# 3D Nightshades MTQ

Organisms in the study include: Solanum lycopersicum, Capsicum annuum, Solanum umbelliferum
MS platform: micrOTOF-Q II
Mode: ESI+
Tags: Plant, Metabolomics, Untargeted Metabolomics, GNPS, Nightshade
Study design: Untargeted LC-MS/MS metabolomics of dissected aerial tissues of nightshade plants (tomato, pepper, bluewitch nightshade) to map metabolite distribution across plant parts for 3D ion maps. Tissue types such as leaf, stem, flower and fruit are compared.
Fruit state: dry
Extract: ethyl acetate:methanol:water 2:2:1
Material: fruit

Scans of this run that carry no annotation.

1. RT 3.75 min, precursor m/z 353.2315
mz | I
353.231 | 1.00
351.215 | 0.10
207.065 | 0.05
147.038 | 0.03
334.203 | 0.02

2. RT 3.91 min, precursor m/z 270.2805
mz | I
270.278 | 1.00
93.070 | 0.10
109.100 | 0.07
105.072 | 0.07
145.103 | 0.07
95.084 | 0.05
215.172 | 0.05
133.103 | 0.04

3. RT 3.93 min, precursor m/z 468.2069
mz | I
468.206 | 1.00
450.199 | 0.25
144.099 | 0.20
451.197 | 0.13
306.151 | 0.09
142.087 | 0.06
213.100 | 0.05
414.200 | 0.04
432.192 | 0.04
288.154 | 0.04
465.266 | 0.04
252.121 | 0.03
109.099 | 0.03
145.051 | 0.03
209.126 | 0.03

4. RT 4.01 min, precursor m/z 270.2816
mz | I
270.278 | 1.00
241.100 | 0.32
223.085 | 0.25
196.080 | 0.19
195.085 | 0.17
119.086 | 0.12
168.082 | 0.12
181.076 | 0.09
197.085 | 0.07
215.181 | 0.06
93.066 | 0.06
105.067 | 0.05
242.096 | 0.05
167.064 | 0.05
154.075 | 0.05
184.105 | 0.05
107.087 | 0.04
213.057 | 0.04
224.090 | 0.04
243.092 | 0.03
121.096 | 0.03
144.111 | 0.03
175.116 | 0.03

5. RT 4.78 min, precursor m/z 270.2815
mz | I
270.281 | 1.00
109.064 | 0.23
105.069 | 0.15
145.094 | 0.13
91.055 | 0.12
143.086 | 0.10
131.084 | 0.10
130.080 | 0.07
196.119 | 0.06
129.069 | 0.06
107.081 | 0.06
135.078 | 0.06
117.069 | 0.06
157.101 | 0.05
223.107 | 0.05
121.059 | 0.05
154.074 | 0.05
128.063 | 0.04
142.076 | 0.04
169.102 | 0.04
193.097 | 0.04
212.241 | 0.04
155.089 | 0.04
144.089 | 0.03
180.094 | 0.03
166.072 | 0.03
211.138 | 0.03
268.155 | 0.03
156.095 | 0.03
195.116 | 0.03
215.214 | 0.03

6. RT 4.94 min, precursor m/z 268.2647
mz | I
226.256 | 1.00
176.980 | 0.48
95.084 | 0.43
161.971 | 0.42

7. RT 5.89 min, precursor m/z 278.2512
mz | I
95.084 | 1.00
236.236 | 0.61
109.100 | 0.49
121.099 | 0.28
93.068 | 0.24
91.051 | 0.14
107.084 | 0.12
278.248 | 0.11
163.150 | 0.11
135.118 | 0.10
114.127 | 0.09
105.063 | 0.09
123.111 | 0.08
237.240 | 0.08
220.224 | 0.08
168.180 | 0.06
156.171 | 0.06
110.109 | 0.05
98.093 | 0.04
133.083 | 0.04
138.133 | 0.04
140.144 | 0.04
194.189 | 0.04
96.081 | 0.04

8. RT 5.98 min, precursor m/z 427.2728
mz | I
97.026 | 1.00
127.040 | 0.25
135.117 | 0.12
223.207 | 0.12
109.098 | 0.10
123.117 | 0.09
149.128 | 0.08
109.030 | 0.07
121.103 | 0.07
95.086 | 0.07
93.068 | 0.06
367.297 | 0.06
107.086 | 0.06
163.148 | 0.05
324.323 | 0.05
327.283 | 0.04
280.312 | 0.04
325.333 | 0.04
99.045 | 0.04
98.029 | 0.04
110.103 | 0.03
100.043 | 0.02
410.320 | 0.02
328.285 | 0.02
205.199 | 0.02
313.273 | 0.02
407.361 | 0.02
131.087 | 0.02
349.232 | 0.02
108.090 | 0.02
244.201 | 0.02
139.045 | 0.02
96.090 | 0.02
368.314 | 0.02
179.101 | 0.02
136.124 | 0.02

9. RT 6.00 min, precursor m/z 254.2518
mz | I
212.239 | 1.00
213.244 | 0.21
254.250 | 0.13
97.100 | 0.11
156.173 | 0.07
100.112 | 0.06
170.190 | 0.05
142.160 | 0.04
128.142 | 0.04
172.169 | 0.02
114.129 | 0.02
98.099 | 0.02
111.116 | 0.02
198.186 | 0.02
143.163 | 0.01
210.223 | 0.01
157.183 | 0.01

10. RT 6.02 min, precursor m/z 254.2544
mz | I
212.239 | 1.00
213.242 | 0.14
97.098 | 0.05
156.176 | 0.03
142.159 | 0.03
128.144 | 0.02
170.190 | 0.02
214.244 | 0.02
114.125 | 0.01

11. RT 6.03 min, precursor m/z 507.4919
mz | I
254.253 | 1.00
212.239 | 0.67
255.253 | 0.17
213.242 | 0.11
198.188 | 0.03
97.100 | 0.02
156.173 | 0.02
256.260 | 0.02
111.116 | 0.01
170.186 | 0.01
184.171 | 0.01
142.157 | 0.01

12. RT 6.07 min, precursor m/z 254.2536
mz | I
212.239 | 1.00
254.251 | 0.15
213.242 | 0.13
186.187 | 0.05
97.098 | 0.03
170.192 | 0.03
142.158 | 0.02
214.242 | 0.02
128.142 | 0.02
198.185 | 0.01
100.110 | 0.01

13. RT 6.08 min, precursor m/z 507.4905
mz | I
254.250 | 1.00
212.238 | 0.57
256.266 | 0.25
255.253 | 0.21
213.242 | 0.07
257.270 | 0.03
198.192 | 0.02
156.175 | 0.01
184.173 | 0.01
97.099 | 0.01
142.160 | 0.01

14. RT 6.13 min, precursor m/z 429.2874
mz | I
97.026 | 1.00
127.039 | 0.19
147.044 | 0.14
271.156 | 0.07
427.288 | 0.04
95.084 | 0.04
109.099 | 0.04
129.042 | 0.04
99.044 | 0.04
119.054 | 0.04
123.123 | 0.03
245.212 | 0.03
189.141 | 0.03
243.221 | 0.02

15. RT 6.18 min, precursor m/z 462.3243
mz | I
177.056 | 1.00
145.029 | 0.83
178.062 | 0.14
117.034 | 0.10
341.305 | 0.09
149.064 | 0.08
226.259 | 0.05
268.267 | 0.04
146.034 | 0.03
342.311 | 0.03
343.324 | 0.02
147.047 | 0.02
460.369 | 0.02
97.029 | 0.02
227.263 | 0.02
263.124 | 0.02
427.487 | 0.02
121.098 | 0.01
118.039 | 0.01

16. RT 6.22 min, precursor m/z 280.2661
mz | I
238.254 | 1.00
95.084 | 0.26
109.099 | 0.17
239.260 | 0.16
280.268 | 0.13
128.139 | 0.07
142.161 | 0.07
97.101 | 0.06
196.209 | 0.06
156.168 | 0.06
112.112 | 0.06
123.115 | 0.05
182.191 | 0.05
212.193 | 0.04
125.126 | 0.04
158.196 | 0.03
91.052 | 0.03
107.091 | 0.03
121.105 | 0.03
242.247 | 0.03
140.145 | 0.02
198.192 | 0.02

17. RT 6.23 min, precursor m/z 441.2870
mz | I
97.027 | 1.00
127.039 | 0.38
237.223 | 0.14
121.101 | 0.12
341.309 | 0.11
109.026 | 0.09
98.030 | 0.09
95.083 | 0.08
219.214 | 0.08
135.117 | 0.07
109.100 | 0.06
238.228 | 0.05
99.044 | 0.05
107.084 | 0.03
93.069 | 0.03
342.314 | 0.03
149.130 | 0.03
128.043 | 0.03
123.114 | 0.03
439.307 | 0.03
110.099 | 0.02
145.094 | 0.02
97.101 | 0.02
137.132 | 0.02
91.054 | 0.02
255.192 | 0.02
240.175 | 0.02
176.150 | 0.01
94.071 | 0.01
421.296 | 0.01
100.054 | 0.01
227.117 | 0.01
340.322 | 0.01
98.981 | 0.01
220.212 | 0.01
125.111 | 0.01

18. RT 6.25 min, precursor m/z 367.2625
mz | I
137.060 | 1.00
309.278 | 0.18
122.037 | 0.11
138.065 | 0.07
228.237 | 0.05
94.040 | 0.03
95.082 | 0.02
310.284 | 0.02
139.061 | 0.02
165.068 | 0.02
197.145 | 0.02
223.143 | 0.02
324.329 | 0.02
237.166 | 0.02

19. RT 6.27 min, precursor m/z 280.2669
mz | I
238.255 | 1.00
95.083 | 0.36
239.258 | 0.20
109.101 | 0.10
280.263 | 0.08
123.115 | 0.08
170.192 | 0.04
93.068 | 0.04
168.170 | 0.04
96.084 | 0.04
156.172 | 0.04
182.188 | 0.03
196.208 | 0.03
198.178 | 0.03
114.124 | 0.03
224.198 | 0.03
100.107 | 0.03
97.102 | 0.03
154.949 | 0.03
128.139 | 0.02
112.109 | 0.02
221.257 | 0.02
142.163 | 0.01
133.104 | 0.01

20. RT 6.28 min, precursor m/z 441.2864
mz | I
341.305 | 1.00
97.027 | 0.46
98.981 | 0.34
127.037 | 0.22
342.312 | 0.21
155.012 | 0.20
95.083 | 0.10
237.224 | 0.09
109.100 | 0.07
123.116 | 0.06
285.290 | 0.05
121.100 | 0.05
135.119 | 0.04
343.318 | 0.04
109.028 | 0.04
98.031 | 0.04
267.268 | 0.03
93.068 | 0.03
337.207 | 0.03
322.306 | 0.03
319.195 | 0.03
305.270 | 0.03
424.349 | 0.03
139.109 | 0.03
268.278 | 0.03
149.128 | 0.03
340.686 | 0.03
107.086 | 0.02
99.045 | 0.02
375.428 | 0.02
147.077 | 0.02
286.284 | 0.02
344.312 | 0.02
423.331 | 0.02
97.094 | 0.02
157.105 | 0.02

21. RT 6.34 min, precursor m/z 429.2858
mz | I
97.026 | 1.00
127.039 | 0.32
109.028 | 0.12
95.084 | 0.11
311.291 | 0.04
123.116 | 0.03
243.231 | 0.03
109.102 | 0.03
98.031 | 0.02
99.041 | 0.02
137.133 | 0.02
110.023 | 0.01
111.116 | 0.01
207.211 | 0.01
96.085 | 0.01
145.093 | 0.01
91.048 | 0.01
312.294 | 0.01
97.104 | 0.01
226.130 | 0.01

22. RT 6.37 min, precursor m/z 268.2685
mz | I
226.256 | 1.00
227.259 | 0.13
268.265 | 0.11
97.100 | 0.04
156.176 | 0.02
170.192 | 0.01
114.126 | 0.01

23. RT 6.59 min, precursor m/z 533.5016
mz | I
278.245 | 1.00
256.266 | 0.29
279.251 | 0.18
257.274 | 0.04
282.285 | 0.04
276.239 | 0.04
531.382 | 0.04
280.260 | 0.03
240.270 | 0.03
302.180 | 0.03
530.385 | 0.03
474.412 | 0.03
273.110 | 0.02
329.191 | 0.02
395.321 | 0.02
143.089 | 0.02
304.198 | 0.02
242.259 | 0.02
268.286 | 0.02
221.170 | 0.02
371.262 | 0.02
306.217 | 0.02
278.139 | 0.02
123.077 | 0.02

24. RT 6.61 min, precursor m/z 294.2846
mz | I
252.271 | 1.00
95.084 | 0.17
253.274 | 0.16
294.282 | 0.11
256.268 | 0.08
109.101 | 0.08
97.099 | 0.05
196.210 | 0.04
170.189 | 0.04
210.217 | 0.03
182.193 | 0.03
142.157 | 0.03
226.222 | 0.03
123.117 | 0.03
100.111 | 0.03
168.173 | 0.02
96.087 | 0.02
114.123 | 0.02
184.203 | 0.02
140.142 | 0.02
131.085 | 0.01
128.148 | 0.01
250.255 | 0.01
126.131 | 0.01
238.221 | 0.01
93.072 | 0.01
292.289 | 0.01
224.220 | 0.01
254.267 | 0.01

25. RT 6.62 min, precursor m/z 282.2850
mz | I
240.270 | 1.00
241.274 | 0.15
97.099 | 0.03
184.206 | 0.02
198.223 | 0.02
226.221 | 0.02
170.190 | 0.01
212.205 | 0.01
111.115 | 0.01

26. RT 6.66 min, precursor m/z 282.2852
mz | I
240.270 | 1.00
241.273 | 0.19
282.283 | 0.16
226.252 | 0.09
184.208 | 0.04
170.192 | 0.03
172.168 | 0.03
198.219 | 0.03
97.098 | 0.02
227.253 | 0.02
142.156 | 0.02
102.093 | 0.02
212.207 | 0.01
128.143 | 0.01
156.176 | 0.01
95.080 | 0.01
171.192 | 0.01

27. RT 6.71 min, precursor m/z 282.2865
mz | I
240.271 | 1.00
241.274 | 0.14
97.099 | 0.03
242.274 | 0.02
198.223 | 0.01
156.173 | 0.01
128.142 | 0.01

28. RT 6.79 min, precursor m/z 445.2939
mz | I
247.133 | 1.00
99.043 | 0.12
245.122 | 0.08
248.137 | 0.08
183.140 | 0.07
225.150 | 0.07
443.322 | 0.06
445.299 | 0.05
167.105 | 0.05
165.113 | 0.04
107.087 | 0.04
227.176 | 0.03
121.097 | 0.03
95.044 | 0.03
135.134 | 0.03
188.144 | 0.03
217.194 | 0.02
123.104 | 0.02
162.144 | 0.02
120.089 | 0.02

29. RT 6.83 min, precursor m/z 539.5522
mz | I
271.287 | 1.00
270.277 | 0.75
272.286 | 0.11
270.875 | 0.01
228.269 | 0.01

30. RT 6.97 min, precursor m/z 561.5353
mz | I
270.281 | 1.00
296.297 | 0.36
254.284 | 0.27
271.284 | 0.05
292.260 | 0.03
240.236 | 0.03
297.298 | 0.02
226.224 | 0.01
255.289 | 0.01
198.216 | 0.01

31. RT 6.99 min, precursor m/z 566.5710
mz | I
270.282 | 1.00
296.297 | 0.39
254.285 | 0.23
271.284 | 0.20
297.299 | 0.07
255.288 | 0.03
298.309 | 0.03
240.240 | 0.02
272.286 | 0.01
226.221 | 0.01

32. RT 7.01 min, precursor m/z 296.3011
mz | I
254.287 | 1.00
296.298 | 0.16
255.290 | 0.15
240.264 | 0.06
212.235 | 0.03
198.224 | 0.03
97.100 | 0.02
226.219 | 0.02
184.207 | 0.01
256.293 | 0.01
156.179 | 0.01

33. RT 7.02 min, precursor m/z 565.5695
mz | I
270.282 | 1.00
296.298 | 0.49
254.285 | 0.26
271.284 | 0.20
297.299 | 0.14
240.267 | 0.04
255.288 | 0.04
298.310 | 0.04
563.429 | 0.02
272.290 | 0.02
212.231 | 0.01
562.443 | 0.01
282.281 | 0.01
241.277 | 0.01

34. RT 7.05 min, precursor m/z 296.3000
mz | I
254.286 | 1.00
255.288 | 0.16
97.100 | 0.03
212.233 | 0.02
198.221 | 0.01
156.174 | 0.01
256.290 | 0.01

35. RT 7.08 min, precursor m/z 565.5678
mz | I
270.282 | 1.00
284.296 | 0.66
296.297 | 0.34
254.285 | 0.24
271.283 | 0.21
285.301 | 0.08
297.300 | 0.08
255.289 | 0.04
272.286 | 0.02
226.225 | 0.01
156.175 | 0.01
170.188 | 0.01
212.209 | 0.01
240.240 | 0.01

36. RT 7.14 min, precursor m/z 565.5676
mz | I
270.281 | 1.00
563.429 | 0.32
296.297 | 0.31
254.285 | 0.22
271.285 | 0.20
297.301 | 0.10
255.289 | 0.05
298.310 | 0.02
198.217 | 0.02
226.225 | 0.02
212.228 | 0.02
277.211 | 0.02
272.289 | 0.01
240.237 | 0.01
282.283 | 0.01
105.072 | 0.01
268.265 | 0.01
284.305 | 0.01

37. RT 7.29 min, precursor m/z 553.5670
mz | I
284.297 | 1.00
270.282 | 0.72
285.300 | 0.18
271.283 | 0.14
286.303 | 0.01
272.288 | 0.01

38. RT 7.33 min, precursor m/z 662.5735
mz | I
284.298 | 1.00
285.301 | 0.36
659.458 | 0.13
116.069 | 0.09
270.283 | 0.09
660.459 | 0.08
286.316 | 0.07
185.128 | 0.07
642.466 | 0.06
396.217 | 0.05
95.057 | 0.05
383.236 | 0.05
195.116 | 0.05

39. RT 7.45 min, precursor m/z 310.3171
mz | I
268.302 | 1.00
269.304 | 0.21
212.237 | 0.06
226.249 | 0.06
254.249 | 0.04
198.222 | 0.04
270.288 | 0.03
97.099 | 0.03
240.236 | 0.02
184.206 | 0.02
213.236 | 0.01
114.126 | 0.01
170.191 | 0.01

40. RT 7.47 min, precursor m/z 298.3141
mz | I
298.313 | 1.00
254.282 | 0.13
255.298 | 0.07
256.269 | 0.05
